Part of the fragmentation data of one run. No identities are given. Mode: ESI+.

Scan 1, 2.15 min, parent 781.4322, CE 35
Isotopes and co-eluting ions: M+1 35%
large: m/z 781.4309
small: m/z 459.2947	411.8583	371.3315	155.0681	127.0369	97.1079	95.0280	93.9920	93.8725

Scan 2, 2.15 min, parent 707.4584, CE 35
large: m/z 699.5579	658.9713	524.8310	501.5306	353.2366	333.3010	197.9888	155.8523	130.0214	89.0602

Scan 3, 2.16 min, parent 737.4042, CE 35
large: m/z 737.4044
small: m/z 631.4716	624.4515	534.1125	389.7605	341.2062	294.1873	276.8470	212.7900	212.7652	199.0944	126.9194	107.0994	90.0139	89.0599

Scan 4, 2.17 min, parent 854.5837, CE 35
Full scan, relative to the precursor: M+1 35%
large: m/z 854.5773	560.2921	133.0859
small: m/z 837.5557	785.9553	559.2910	544.7936	462.7423	391.8451	354.7363	291.2313	277.2176	252.7212	247.2056	184.7946	181.1770	147.9215

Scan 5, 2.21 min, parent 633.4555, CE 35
large: m/z 339.1917
small: m/z 633.4609

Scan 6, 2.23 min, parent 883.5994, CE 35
large: m/z 883.5992
small: m/z 769.8244	521.0304	492.5682	412.5064	408.7007	313.3240	251.9772	193.1839	157.0240	153.1018	109.1009

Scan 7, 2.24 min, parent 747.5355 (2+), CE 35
large: m/z 749.5338	177.1123	173.4582	133.0860
small: m/z 1321.6843	1126.8284	731.5443	453.1277	404.9771	385.3672	354.7160	309.1935	266.2881	254.2203	243.1523	232.2020	221.1384	199.6271	188.1508	178.1160	158.4538	141.2240	134.0893

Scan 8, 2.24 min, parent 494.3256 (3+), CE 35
large: m/z 494.3254	184.0737
small: m/z 1158.3840	839.8458	676.3727	669.9902	604.4058	477.4162	476.3141	439.9974	417.2430	397.6054	327.8698	311.2587	283.2631	279.8406	246.3783	221.4774	200.2373	177.1124	173.4571	147.3853	147.3742	147.3647	147.3550	147.3450	147.3351	133.0861

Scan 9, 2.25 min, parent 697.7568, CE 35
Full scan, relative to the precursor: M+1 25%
large: m/z 326.3786
small: m/z 186.2219	89.0597

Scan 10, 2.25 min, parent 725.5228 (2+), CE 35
large: m/z 221.1388	177.1124	173.4604	133.0860
small: m/z 1367.1169	1124.8114	1081.8080	1080.8054	1072.2850	1005.6332	960.6041	916.5639	872.5459	828.5206	817.6372	780.5336	725.5234	385.3682	371.6450	353.2196	341.3428	309.1915	283.2628	265.1649	243.1513	199.1257	134.0894	131.0703

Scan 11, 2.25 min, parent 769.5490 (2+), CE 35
large: m/z 221.1387	177.1122	173.4590	133.0860
small: m/z 1389.9945	1344.9486	1301.9321	1257.9009	781.4706	769.5460	654.0154	415.5017	385.3701	377.8087	341.3423	309.1915	297.3152	283.1751	265.1651	243.1519	212.5396	199.1253	175.0966	147.3696	147.3594	147.3485	147.3385	131.0703

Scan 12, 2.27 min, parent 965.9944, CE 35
large: m/z 326.3787
small: m/z 651.3964	186.2217	177.1123	133.0860

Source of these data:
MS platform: Obitrap ID-X Tribrid
Method: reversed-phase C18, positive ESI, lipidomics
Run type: pooled QC
Run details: material: Bone
Study: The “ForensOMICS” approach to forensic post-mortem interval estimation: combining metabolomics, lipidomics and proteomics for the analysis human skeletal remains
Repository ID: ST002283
